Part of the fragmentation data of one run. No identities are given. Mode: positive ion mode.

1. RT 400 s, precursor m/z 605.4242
mz,intensity
90.9782,7
128.9536,9
151.0908,5
158.9645,9
174.9266,4
174.9554,7
197.0713,4
200.9514,86
209.0141,5
222.9036,5
224.8836,3
226.9461,8
264.9239,3
293.2393,5
336.9177,5
352.8056,3
362.9197,4
391.2964,4
406.7563,3
437.1967,5
440.1613,4
505.8636,4
570.3257,5
585.2603,5
585.3372,6
587.3618,4
603.3339,4
603.4698,5
605.4243,100

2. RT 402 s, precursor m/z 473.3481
mz,intensity
85.0293,7
95.0835,7
158.9622,5
170.9928,3
173.1337,5
184.8968,5
200.9517,82
203.2504,4
211.0020,5
218.1974,4
226.8724,4
226.9498,4
253.8691,3
284.8117,5
370.2611,6
377.3448,9
471.2627,4
471.3321,3
473.3444,100

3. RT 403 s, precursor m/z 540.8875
mz,intensity
90.9767,35
123.0392,8
131.0824,7
133.9783,6
158.9616,14
174.9444,8
181.1141,8
186.8757,11
200.9176,7
200.9537,100
201.1059,7
209.0680,6
223.9926,8
224.8832,6
227.1976,8
242.9383,7
248.8990,9
252.8770,7
256.2682,23
257.2643,9
283.2572,9
283.8462,9
284.2692,8
284.2872,8
284.8030,8
291.8459,5
297.1890,8
300.8221,5
311.2955,31
312.2995,16
320.8633,6
336.9241,7
337.9232,9
404.9700,9
431.2482,7
537.7656,6

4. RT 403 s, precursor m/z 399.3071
mz,intensity
91.9784,8
105.0729,16
155.1308,8
231.0646,8
359.1452,6
397.1510,9
399.3070,100

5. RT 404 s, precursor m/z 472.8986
mz,intensity
90.9760,9
103.0124,6
123.0810,6
126.9770,4
132.9647,4
132.9872,4
200.9526,100
226.9416,6
238.1443,4
267.0849,5
268.8879,6
280.8990,4
336.9276,5
345.1772,4
373.2437,5
378.9260,4
414.1111,7
470.3811,5

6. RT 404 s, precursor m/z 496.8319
mz,intensity
83.0604,23
90.9768,33
135.0762,5
151.1429,7
158.9634,100
193.0806,6
196.0191,7
221.2058,4
226.9514,96
227.9580,5
240.2383,7
256.2584,7
268.2969,5
277.7985,4
282.1367,8
294.8693,8
297.2278,4
310.1367,5
310.7184,6
321.1781,6
345.1576,8
346.7780,6
358.1550,6
426.2143,4
426.6777,6
437.2037,6
438.1909,6
454.2592,7
455.2203,8
477.3480,7
494.2127,6
494.2675,6
496.8334,9

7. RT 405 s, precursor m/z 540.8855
mz,intensity
83.0832,5
90.9756,10
97.0261,4
97.0620,3
102.0913,8
106.0840,4
119.0851,3
124.1129,5
132.9641,3
135.0050,4
158.9653,8
171.9300,4
184.8895,10
185.0936,7
200.9515,100
209.0647,4
210.1541,4
212.2342,4
224.8789,7
252.8743,7
256.2277,4
256.2634,29
269.0405,4
283.2885,4
284.2978,6
290.8719,4
309.2827,9
311.2922,43
312.3138,4
344.1654,5
347.2240,4
389.1656,4
403.1630,4
471.2713,3
523.2734,3
538.2631,4

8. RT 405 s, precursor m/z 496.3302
mz,intensity
83.0620,9
90.9776,69
101.0614,10
137.0550,7
156.9867,6
158.9647,100
211.0587,10
218.9206,6
224.8880,7
226.9501,93
240.2713,7
242.1064,7
266.1096,7
294.9360,8
307.2161,9
309.2685,4
313.1855,5
331.2428,9
358.3090,7
362.9271,13
384.7686,7
392.2539,7
395.2391,8
435.2348,6
437.1967,5
437.2714,11
460.2999,9
494.2682,8
496.3375,38

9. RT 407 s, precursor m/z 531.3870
mz,intensity
90.9762,4
122.0791,11
127.0873,5
156.9881,8
160.9686,3
163.8007,8
200.9508,5
201.0881,3
210.0477,5
211.0309,4
226.9498,4
256.2610,4
258.9101,8
260.0301,3
266.9924,4
268.2274,3
268.9429,4
283.2600,13
286.1027,5
286.2659,4
321.2388,5
331.1786,5
331.2328,3
349.1736,4
388.1306,3
393.3320,4
399.8901,4
514.3026,5
529.4817,4
531.3837,100

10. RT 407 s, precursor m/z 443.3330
mz,intensity
90.9724,5
95.0862,7
128.9518,6
163.1475,5
173.0171,4
184.8838,8
207.1154,7
213.0086,7
284.8570,7
289.1711,5
309.1268,5
313.2947,4
337.1335,6
362.7943,5
377.2412,4
385.1953,8
441.2576,10
443.3328,100

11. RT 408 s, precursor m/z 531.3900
mz,intensity
88.0739,4
90.9778,7
128.9480,6
129.9571,4
135.0074,5
158.9619,7
179.1141,3
184.8896,4
195.0986,4
200.9491,8
226.8857,4
226.9511,6
252.8714,2
257.9854,3
258.9254,6
283.2621,46
284.2563,5
285.0395,2
326.3076,2
331.2298,9
344.7922,3
352.8301,4
364.7874,3
441.3300,4
444.3519,3
498.3378,4
529.2852,4
529.3782,2
529.4846,5
531.3901,100

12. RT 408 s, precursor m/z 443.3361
mz,intensity
83.0579,5
128.9496,5
147.0621,6
149.0421,5
164.9340,4
212.0614,6
217.0834,5
264.8645,6
286.8461,5
309.1056,6
343.9851,4
377.2613,6
399.0995,4
430.1901,7
441.2023,4
441.2977,6
441.3500,8
443.3350,100

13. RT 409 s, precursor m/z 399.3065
mz,intensity
128.9540,4
135.0085,7
161.0696,5
162.9397,5
191.0979,5
193.0838,5
262.8605,5
265.2718,4
353.2211,6
397.2650,5
399.3098,100

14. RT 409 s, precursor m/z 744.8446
mz,intensity
90.9757,6
158.9616,7
195.0067,5
200.9509,100
202.9495,5
268.9335,7
270.9733,10
277.0880,6
310.8363,6
336.9287,54
338.9368,7
362.8496,6
362.9156,5
378.9157,7
391.1739,5
404.9126,29
405.0813,4
418.2588,5
420.8954,5
421.6594,5
439.4188,5
446.9096,5
450.0598,5
456.8433,6
472.8995,12
475.2675,5
486.9297,5
501.2950,5
540.8105,5
542.8312,4
588.6634,5
605.5417,6
608.0344,5
624.3223,5
686.4250,6
710.4530,5

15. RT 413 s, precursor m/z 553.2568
mz,intensity
83.0582,3
90.9806,3
121.1016,3
133.0826,3
137.1370,4
158.9664,4
184.8879,3
216.9186,2
226.9493,4
256.2604,3
264.9340,4
282.2868,4
284.8100,3
302.8997,3
313.1809,3
353.0961,5
362.3170,4
419.1880,11
420.1886,7
422.3983,2
437.2571,3
438.2729,3
442.7976,2
484.3098,3
487.1187,3
488.2850,4
526.3669,3
526.3981,3
550.5774,2
550.6227,18
551.2676,2
551.3655,3
551.6337,4
553.2574,100

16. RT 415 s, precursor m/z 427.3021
mz,intensity
90.9762,80
105.0493,10
137.0962,8
137.1287,7
158.9633,58
167.1098,6
169.1572,7
190.0158,5
195.1174,5
226.9516,29
244.8433,11
289.1474,7
291.9658,4
301.1432,5
315.1165,14
324.1943,5
324.3321,8
325.1253,7
337.1968,6
357.1493,19
421.7297,6
424.7920,3
425.1595,8
425.2873,41
425.3941,6
425.5189,7
427.3061,100

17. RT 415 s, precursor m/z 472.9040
mz,intensity
83.0610,9
132.9932,10
140.9569,10
158.9649,10
178.1633,5
200.9521,79
201.0243,4
201.9580,8
226.9570,6
240.2375,6
247.0811,6
252.8457,4
268.2722,9
291.2285,9
339.1672,9
368.1501,7
405.1639,4
413.2645,7
415.2786,6
429.0926,7
443.2998,5
471.3289,100

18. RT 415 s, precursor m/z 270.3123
mz,intensity
85.0923,7
102.1281,37
106.0794,9
125.0880,6
135.0022,7
135.0686,7
147.0784,6
170.0614,7
186.2220,71
187.0977,8
187.2225,11
188.0977,12
211.1012,10
230.1324,7
254.2435,7
268.2615,9
268.2972,8
270.3163,100

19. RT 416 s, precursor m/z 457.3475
mz,intensity
80.0551,9
107.0834,6
120.9913,8
123.0419,6
135.0821,11
182.8922,6
184.8904,21
185.8889,11
212.2358,6
227.2083,10
238.0293,10
240.2293,6
251.0698,10
252.8765,17
254.8944,4
319.1718,6
331.2341,11
346.7863,5
441.1061,8
455.3326,12
457.3475,100

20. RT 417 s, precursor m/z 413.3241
mz,intensity
90.9753,7
119.0861,5
120.9892,3
147.1109,7
184.8828,9
186.2201,7
207.1376,8
207.2628,3
292.3040,5
324.2217,5
343.2180,6
371.1577,15
375.1484,5
413.3247,100

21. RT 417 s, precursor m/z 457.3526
mz,intensity
128.9942,8
129.9911,6
135.0792,8
143.0837,5
152.0417,7
164.1163,10
176.1260,6
181.1185,7
184.8886,28
185.1076,6
200.2006,10
228.2317,7
250.1902,9
252.8183,8
252.8655,4
264.8657,7
302.8749,7
415.2218,10
438.3687,5
455.2826,11
455.3810,6
457.3503,100

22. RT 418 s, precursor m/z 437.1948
mz,intensity
121.0669,7
122.9508,8
135.0067,8
155.0119,7
179.0714,9
184.8857,38
185.8916,10
187.8932,7
203.0027,6
204.1889,9
209.0794,7
212.2017,8
231.1022,12
250.1759,4
252.8771,8
254.2431,8
265.1039,8
267.2276,9
291.1565,17
303.1208,7
323.9207,7
371.1664,12
385.3034,5
399.2896,6
399.3212,6
404.3262,7
427.7231,7
434.3369,8
435.1891,6
435.3022,7
435.3510,5
437.1945,100

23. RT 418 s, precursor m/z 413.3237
mz,intensity
119.0845,14
174.1371,9
184.0732,9
185.1547,14
203.1059,7
206.8884,8
213.0943,9
273.0287,7
285.1274,9
319.1524,7
331.2314,8
339.2494,6
371.1605,14
394.2267,8
413.3258,100

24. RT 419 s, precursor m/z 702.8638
mz,intensity
90.9761,19
158.9641,33
200.9533,4
226.9509,100
294.9355,4
362.9229,9

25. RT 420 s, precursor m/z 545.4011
mz,intensity
82.0644,5
90.9777,5
128.9534,4
150.0914,4
158.9672,4
162.1267,4
184.8859,11
200.9545,3
205.0481,5
226.8736,14
252.8752,11
256.2648,10
257.2297,8
257.2719,4
271.1148,4
283.2589,4
284.2614,4
294.8540,7
307.1162,6
311.2859,5
314.3143,3
319.9723,5
320.8681,10
365.2385,4
366.2097,4
374.3006,6
388.8664,4
466.4447,4
475.3669,5
477.3515,4
495.2554,5
516.3233,4
542.4191,6
542.5421,13
543.4039,5
545.4064,100

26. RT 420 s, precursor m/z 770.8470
mz,intensity
90.9763,9
158.9638,16
226.9506,100
227.9523,6
231.9743,3
270.9930,3
294.9458,7
310.9414,4
362.8467,6
362.9246,23
430.9095,6
431.9271,3
437.1872,4
438.1821,6
569.1439,4
630.5587,4
630.8252,3
634.7995,4

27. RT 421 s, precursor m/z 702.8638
mz,intensity
90.9760,11
158.9635,15
184.0723,4
200.9491,7
226.9508,100
227.9557,3
294.9415,4
362.9268,9

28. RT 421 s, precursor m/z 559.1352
mz,intensity
75.0435,4
80.9484,5
90.9766,25
107.9667,5
158.9649,8
168.9824,5
174.9525,9
182.8942,4
184.8876,14
216.9226,18
218.0781,4
226.9251,4
226.9523,14
227.9577,5
249.0921,5
252.8713,6
254.8900,4
260.9780,4
283.2656,19
284.0780,7
288.1545,6
289.1790,7
292.8695,4
311.2926,21
312.3009,11
313.3032,6
336.9308,4
357.1520,9
357.1807,6
357.2188,4
358.0747,5
358.1494,4
376.1657,7
508.4812,5
547.9549,4
559.1369,100

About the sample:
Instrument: maXis
Extract: methanol
Medium: reinforced clostridial medium with bile salts
Method: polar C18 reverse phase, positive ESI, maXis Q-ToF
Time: 72 h anaerobic incubation
Strain: Bacteroides fragilis 3_1_12
Run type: medium control
Project: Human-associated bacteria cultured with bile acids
